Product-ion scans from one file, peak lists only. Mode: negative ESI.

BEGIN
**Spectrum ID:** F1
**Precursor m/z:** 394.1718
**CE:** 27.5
MZ height
61.987 100.0
59.013 31.6
61.017 7.1
60.016 5.4
71.013 4.7
101.023 4.5
161.045 3.1
85.028 2.6
73.028 2.3
334.187 2.3
330.281 2.0
END

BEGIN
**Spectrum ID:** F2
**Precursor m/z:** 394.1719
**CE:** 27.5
MZ height
61.987 100.0
59.013 26.7
61.017 3.5
101.023 3.3
71.012 3.2
60.016 2.9
85.028 2.9
89.023 2.0
END

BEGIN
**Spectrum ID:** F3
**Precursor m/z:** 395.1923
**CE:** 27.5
MZ height
263.150 100.0
71.013 87.1
101.023 86.9
59.013 75.6
395.192 61.9
89.023 38.8
85.028 34.7
131.034 31.3
73.028 30.2
113.023 26.7
161.045 20.8
83.013 18.8
99.008 11.5
149.045 9.7
111.008 7.4
264.153 6.5
72.992 6.2
55.018 6.1
57.033 5.7
87.007 5.2
125.024 4.7
233.066 4.7
143.034 4.2
159.029 4.0
58.005 3.9
95.013 3.1
97.028 3.0
69.033 2.3
129.018 2.1
86.000 2.0
END

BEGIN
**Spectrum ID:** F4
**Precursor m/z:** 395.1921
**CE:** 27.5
MZ height
263.150 100.0
101.023 59.2
71.013 55.1
395.192 46.8
59.013 43.5
85.028 29.8
73.028 28.0
113.023 21.6
161.045 19.2
83.013 13.4
99.008 10.5
89.023 9.1
264.154 7.7
55.018 6.2
57.033 4.5
95.013 4.0
159.029 3.4
72.992 3.1
87.007 3.1
125.023 3.1
58.005 2.4
97.028 2.4
86.000 2.0
END

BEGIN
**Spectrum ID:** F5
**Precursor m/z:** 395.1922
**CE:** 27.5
MZ height
249.134 100.0
101.023 62.9
71.013 51.2
59.012 36.5
85.028 32.1
395.192 29.1
73.028 25.0
113.023 22.6
161.045 20.7
83.013 18.8
99.008 8.7
250.137 7.4
89.023 5.9
55.018 4.9
159.029 4.2
57.033 4.1
72.992 3.3
95.013 3.3
143.034 2.8
87.008 2.6
125.023 2.4
103.039 2.2
END

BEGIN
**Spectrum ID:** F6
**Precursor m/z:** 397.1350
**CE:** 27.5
MZ height
59.013 100.0
71.013 87.8
89.023 76.3
397.135 71.2
101.023 69.4
113.023 29.2
119.034 26.7
125.023 26.6
235.082 26.3
97.028 19.2
87.008 18.6
73.028 18.5
85.028 17.6
161.045 15.4
143.034 9.5
83.013 9.3
99.008 7.9
72.992 7.0
179.056 6.4
69.033 5.8
95.013 5.8
111.044 5.8
133.050 5.1
115.039 4.8
58.005 4.5
221.066 4.5
57.033 3.9
81.033 3.9
55.018 3.4
131.034 2.9
287.078 2.6
305.086 2.5
121.029 2.4
217.071 2.4
245.068 2.4
263.076 2.4
END

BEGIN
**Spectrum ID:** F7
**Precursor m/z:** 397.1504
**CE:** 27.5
MZ height
145.029 100.0
397.150 46.3
117.033 25.6
163.039 8.0
146.032 6.1
119.049 5.5
101.023 3.2
71.013 2.7
59.012 2.2
END

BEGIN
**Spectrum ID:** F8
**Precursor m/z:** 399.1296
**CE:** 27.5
MZ height
175.039 100.0
160.016 82.5
399.129 76.4
251.114 19.2
193.050 17.7
132.021 16.1
71.013 16.0
101.023 15.4
59.013 14.6
134.036 14.4
85.028 8.6
161.023 7.7
113.023 7.4
161.045 6.4
133.029 6.1
176.042 5.7
73.028 5.1
89.023 4.7
137.023 3.6
83.013 2.9
121.029 2.3
99.008 2.0
149.060 2.0
END

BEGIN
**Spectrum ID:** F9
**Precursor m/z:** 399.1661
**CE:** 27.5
MZ height
153.055 100.0
123.044 73.6
154.058 4.9
124.047 3.7
END

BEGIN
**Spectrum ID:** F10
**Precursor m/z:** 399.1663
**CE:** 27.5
MZ height
153.055 100.0
123.044 74.9
154.058 4.8
124.047 3.4
END

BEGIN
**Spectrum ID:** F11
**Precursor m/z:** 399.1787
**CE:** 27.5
MZ height
258.162 100.0
135.044 44.3
317.176 35.2
273.186 34.0
174.068 14.2
259.166 9.5
189.091 4.4
175.075 3.5
318.178 3.4
274.190 2.8
358.163 2.3
331.028 2.1
END

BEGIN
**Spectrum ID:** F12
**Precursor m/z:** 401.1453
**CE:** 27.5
MZ height
153.055 100.0
123.044 78.4
297.098 5.2
73.028 4.8
103.039 4.6
154.058 4.6
124.047 2.8
59.013 2.4
71.013 2.4
401.146 2.4
137.024 2.2
END

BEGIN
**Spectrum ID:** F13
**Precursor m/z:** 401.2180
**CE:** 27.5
MZ height
401.218 100.0
121.029 76.6
59.013 54.2
71.013 33.8
89.023 30.2
313.072 23.4
101.023 20.2
113.023 13.1
119.034 12.5
221.154 11.0
85.028 8.1
357.062 7.8
373.295 6.6
181.066 4.8
225.055 4.7
72.992 4.4
95.013 3.5
122.032 3.5
314.076 3.2
58.005 3.1
83.013 2.6
239.166 2.5
87.008 2.3
341.270 2.3
73.028 2.1
57.033 1.6
161.045 1.6
179.055 1.6
END

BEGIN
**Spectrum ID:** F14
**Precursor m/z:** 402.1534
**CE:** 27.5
MZ height
258.162 100.0
135.044 47.0
317.176 35.9
273.186 35.4
61.987 29.1
174.068 15.8
402.153 12.0
259.166 10.2
318.179 4.2
189.092 4.0
274.189 4.0
175.075 3.4
299.164 2.5
59.012 2.2
136.048 2.0
END

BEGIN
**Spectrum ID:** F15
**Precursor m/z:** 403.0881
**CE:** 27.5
MZ height
191.056 100.0
137.023 50.8
173.045 50.4
93.033 33.5
72.992 29.0
247.045 16.3
85.028 11.6
149.024 9.1
193.013 8.4
87.007 8.0
111.044 8.0
59.012 5.9
167.034 5.9
139.039 4.8
136.015 4.6
67.018 4.5
70.040 4.5
211.024 4.5
71.013 4.1
70.044 4.0
192.058 3.9
403.083 3.9
121.029 3.7
78.958 3.3
109.028 3.3
124.016 3.1
89.023 3.0
174.048 3.0
385.078 2.8
123.007 2.7
123.044 2.4
81.033 2.1
113.023 2.1
165.016 2.1
181.085 2.1
298.355 2.0
END

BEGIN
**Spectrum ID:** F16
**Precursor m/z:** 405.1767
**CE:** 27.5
MZ height
59.013 100.0
183.102 40.2
57.033 9.7
71.013 7.3
101.023 4.3
89.023 4.1
329.114 4.0
113.023 3.5
85.028 3.0
161.045 2.3
184.106 2.0
END

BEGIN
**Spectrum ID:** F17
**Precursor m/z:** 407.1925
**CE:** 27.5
MZ height
59.013 100.0
125.023 34.3
71.013 31.4
101.023 24.6
89.023 24.2
347.171 22.8
161.045 21.7
407.191 18.0
113.023 13.2
85.028 9.5
119.034 9.1
185.117 8.9
179.056 7.4
73.028 6.0
57.033 5.5
83.013 4.2
255.029 3.9
87.007 3.4
137.023 3.1
143.034 3.1
348.174 3.1
99.008 3.0
149.023 2.9
95.012 2.5
150.031 2.5
256.038 2.3
93.033 2.2
61.987 2.1
72.992 2.0
END

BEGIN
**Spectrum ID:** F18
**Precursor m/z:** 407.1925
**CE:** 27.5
MZ height
59.013 100.0
347.171 16.5
71.013 9.8
407.192 7.7
101.023 7.0
365.181 5.1
85.028 3.8
113.024 3.4
89.023 3.2
73.028 3.0
161.045 2.9
83.013 2.3
125.024 2.0
END

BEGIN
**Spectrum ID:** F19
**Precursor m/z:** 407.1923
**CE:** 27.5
MZ height
59.013 100.0
71.013 26.6
347.171 23.3
101.023 21.5
161.045 17.4
113.023 12.9
85.028 11.7
89.023 10.6
75.007 9.9
73.028 8.0
407.186 7.3
57.033 5.5
83.012 5.1
119.034 4.7
99.008 4.2
159.029 3.7
365.180 3.7
87.008 3.2
179.055 3.1
143.034 3.0
137.023 2.9
166.026 2.8
348.174 2.8
72.992 2.6
125.024 2.5
151.039 2.4
61.987 2.2
95.013 2.1
127.075 2.1
389.255 2.1
END

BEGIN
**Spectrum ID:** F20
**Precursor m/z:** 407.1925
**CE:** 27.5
MZ height
59.013 100.0
347.171 49.9
71.013 31.1
101.023 23.8
161.045 16.4
89.023 15.8
85.028 14.3
113.024 14.1
73.028 11.6
119.034 6.9
165.055 6.9
181.050 6.8
255.029 6.3
70.029 6.1
348.174 5.4
83.013 5.3
150.031 4.2
185.118 4.1
211.061 4.1
256.037 4.0
143.034 3.2
153.055 2.8
148.016 2.7
163.039 2.7
283.025 2.7
99.008 2.4
95.013 2.3
121.028 2.3
125.024 2.3
61.987 2.2
72.992 2.2
109.028 2.2
159.029 2.0
228.042 2.0
END

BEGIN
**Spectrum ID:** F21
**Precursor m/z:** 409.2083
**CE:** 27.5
MZ height
59.013 100.0
89.023 38.5
71.013 29.3
101.023 16.5
119.034 12.9
113.023 10.9
179.055 9.9
409.206 5.1
85.028 4.7
143.034 3.4
161.045 3.1
95.013 2.5
87.008 2.3
72.992 2.2
58.005 2.0
END

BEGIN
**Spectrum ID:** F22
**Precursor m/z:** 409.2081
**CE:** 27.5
MZ height
59.013 100.0
89.023 26.4
71.013 15.8
179.055 11.6
119.034 10.4
101.023 8.6
113.023 8.1
161.045 5.4
349.187 5.0
85.028 3.5
143.034 3.3
73.028 2.6
72.992 2.0
END

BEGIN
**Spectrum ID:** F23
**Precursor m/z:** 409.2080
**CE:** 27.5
MZ height
59.013 100.0
89.023 33.1
71.012 29.2
349.187 24.8
101.023 22.7
119.034 14.7
113.023 14.6
179.055 12.1
161.045 11.5
85.028 6.5
143.034 4.0
321.043 4.0
73.028 3.5
125.024 3.3
409.209 2.8
72.992 2.7
187.134 2.6
83.013 2.4
350.192 2.4
87.008 2.3
95.013 2.0
END

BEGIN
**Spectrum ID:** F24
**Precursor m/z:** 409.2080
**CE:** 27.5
MZ height
59.013 100.0
349.186 29.7
71.013 24.2
101.023 17.3
161.045 13.2
89.023 11.9
85.028 10.5
113.023 9.0
191.055 6.8
119.034 5.5
73.028 4.1
125.023 3.9
350.190 3.9
137.024 3.6
83.013 2.9
93.034 2.6
159.029 2.4
179.055 2.4
236.056 2.4
72.992 2.2
57.033 2.1
99.008 2.1
END

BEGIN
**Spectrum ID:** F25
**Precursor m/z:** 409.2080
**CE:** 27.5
MZ height
59.013 100.0
89.023 42.1
71.013 30.0
101.023 18.5
113.023 16.0
179.056 14.2
119.034 12.2
85.028 10.5
349.186 8.0
161.044 6.9
143.034 5.6
72.992 4.3
349.115 4.3
409.205 4.3
191.055 3.9
95.013 3.7
87.008 3.6
73.028 3.1
131.034 3.1
61.987 2.8
149.044 2.4
134.035 2.3
83.013 2.0
END

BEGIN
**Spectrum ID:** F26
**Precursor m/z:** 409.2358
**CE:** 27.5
MZ height
152.995 100.0
78.958 72.4
409.236 12.4
96.968 5.4
171.006 2.9
255.233 2.5
END

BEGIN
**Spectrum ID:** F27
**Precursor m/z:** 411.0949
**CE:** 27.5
MZ height
411.095 100.0
263.058 15.6
233.047 7.2
379.069 6.4
112.987 6.3
85.009 5.8
73.028 5.7
99.008 5.2
71.013 5.1
171.010 5.0
85.028 4.8
173.025 4.7
145.013 4.1
191.036 4.0
72.992 3.9
99.025 3.5
87.008 3.2
205.052 3.1
96.959 3.0
157.013 3.0
143.015 2.8
75.025 2.7
61.009 2.6
83.013 2.6
59.013 2.3
114.983 2.3
101.023 2.1
129.035 2.1
68.997 2.0
142.998 1.9
263.023 1.8
75.007 1.7
165.040 1.6
173.008 1.6
187.024 1.6
103.020 1.5
END

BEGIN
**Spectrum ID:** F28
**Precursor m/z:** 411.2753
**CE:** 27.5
MZ height
59.013 100.0
141.091 2.2
END

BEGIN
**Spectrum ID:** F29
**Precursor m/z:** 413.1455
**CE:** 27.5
MZ height
175.039 100.0
160.016 92.5
413.145 78.4
132.021 19.6
193.050 17.1
161.024 16.3
134.036 15.9
59.013 13.9
133.029 10.8
57.033 10.6
71.013 10.0
101.023 8.1
99.044 6.8
85.028 5.2
176.043 5.2
73.028 4.5
125.024 4.0
113.023 3.2
89.023 2.8
135.044 2.6
269.103 2.6
83.013 2.3
149.060 2.3
179.034 2.0
END

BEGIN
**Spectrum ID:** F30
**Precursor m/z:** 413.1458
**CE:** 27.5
MZ height
413.145 100.0
145.029 80.5
161.024 75.6
133.029 23.0
117.034 20.9
163.039 12.5
59.013 12.1
71.013 11.8
119.049 6.9
101.023 6.4
85.028 5.3
135.044 4.8
175.039 4.8
125.023 4.6
146.032 4.4
89.023 4.3
153.055 4.2
123.044 4.1
162.027 3.6
73.028 3.5
160.017 3.2
113.023 2.9
179.034 2.7
61.987 2.4
83.013 2.0
119.035 2.0
153.018 2.0
137.023 1.9
264.709 1.9
END

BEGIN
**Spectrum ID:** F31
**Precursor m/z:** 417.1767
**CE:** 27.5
MZ height
59.013 100.0
71.013 33.0
89.023 31.2
101.023 18.8
161.045 18.4
357.156 17.2
113.023 14.3
119.034 12.8
85.028 8.3
179.055 6.5
73.028 4.4
143.034 4.1
177.092 3.2
123.044 2.8
95.013 2.7
159.029 2.3
58.005 2.1
61.987 2.1
END

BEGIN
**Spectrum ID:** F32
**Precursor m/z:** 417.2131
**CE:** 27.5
MZ height
59.013 100.0
71.013 5.2
101.023 3.0
89.023 2.5
END

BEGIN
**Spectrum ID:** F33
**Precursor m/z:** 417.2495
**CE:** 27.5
MZ height
59.013 100.0
71.013 99.9
101.023 71.9
89.023 67.1
113.023 42.1
161.045 36.3
417.251 35.5
85.028 34.0
119.034 29.3
73.028 20.6
99.008 8.2
83.013 7.7
95.013 7.3
179.055 7.0
143.034 6.3
159.029 5.9
57.033 5.1
72.992 5.0
55.018 4.7
58.005 4.4
87.007 4.4
255.197 2.3
149.045 2.1
END

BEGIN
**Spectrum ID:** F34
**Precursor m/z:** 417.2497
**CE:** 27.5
MZ height
71.013 100.0
59.013 80.4
101.023 71.7
89.023 54.7
113.023 40.2
161.045 34.4
85.028 33.2
417.252 25.9
119.034 24.6
73.028 20.2
83.013 11.3
99.008 10.5
179.055 8.3
159.029 6.8
95.013 6.5
143.034 6.3
72.992 5.8
55.018 5.3
58.005 4.8
57.033 4.5
87.008 4.1
115.039 3.4
255.196 2.8
125.024 2.6
131.034 2.3
162.048 2.0
END

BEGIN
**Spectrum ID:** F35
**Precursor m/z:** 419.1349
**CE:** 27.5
MZ height
419.136 100.0
137.024 88.6
93.033 37.2
59.013 21.5
115.076 15.7
213.055 15.5
179.034 14.8
71.013 12.9
89.023 10.2
101.060 9.9
145.029 9.6
119.049 9.4
239.056 8.1
101.023 7.9
286.039 5.5
136.016 5.2
109.029 4.9
138.027 4.8
113.023 4.7
257.034 4.6
307.082 4.3
85.028 4.0
227.034 3.2
256.034 3.1
229.040 3.0
143.070 2.9
163.039 2.7
255.031 2.7
284.033 2.7
83.013 2.6
108.021 2.4
285.037 2.4
209.046 2.3
73.028 2.2
95.013 2.2
111.008 2.2
END

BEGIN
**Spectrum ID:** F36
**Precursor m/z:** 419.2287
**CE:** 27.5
MZ height
419.228 100.0
59.013 97.1
153.055 26.4
123.044 24.2
71.013 22.9
89.023 20.7
101.023 18.2
113.023 9.0
119.034 8.7
85.028 6.8
401.218 5.9
257.082 4.1
73.028 3.2
181.050 2.9
72.992 2.1
239.165 2.1
END

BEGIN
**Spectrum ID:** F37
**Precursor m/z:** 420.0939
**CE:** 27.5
MZ height
138.019 100.0
108.021 8.5
137.023 5.9
93.033 4.7
59.013 3.6
139.022 3.0
281.066 2.9
71.013 2.4
101.023 2.1
420.093 2.1
END

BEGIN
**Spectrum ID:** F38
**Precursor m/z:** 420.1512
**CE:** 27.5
MZ height
61.987 100.0
59.012 6.0
153.018 5.0
109.028 3.5
297.061 2.8
123.044 2.7
71.012 2.6
101.023 2.0
END

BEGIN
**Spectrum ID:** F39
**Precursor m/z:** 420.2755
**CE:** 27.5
MZ height
121.028 100.0
420.275 50.8
122.032 3.7
END

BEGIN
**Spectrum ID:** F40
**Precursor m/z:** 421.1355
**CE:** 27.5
MZ height
421.135 100.0
101.060 20.1
113.995 18.8
174.016 16.3
361.114 14.8
59.013 9.8
71.012 8.6
85.028 7.7
113.023 6.3
115.002 6.3
101.023 5.1
99.008 4.6
83.013 3.6
111.008 3.6
157.013 3.5
68.997 3.4
301.035 3.1
89.023 3.0
95.013 2.3
127.003 2.3
175.023 2.3
87.007 2.2
57.033 2.1
137.023 2.1
377.183 2.1
331.047 1.9
73.028 1.7
75.007 1.6
109.029 1.6
123.044 1.6
129.018 1.5
238.251 1.5
186.971 1.4
146.082 1.3
END

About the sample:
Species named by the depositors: Cinnamomum camphora
Acquired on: Q Exactive
Data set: Reference metabolome of Cinnamomum camphora, several tissues, redundant spectra removed
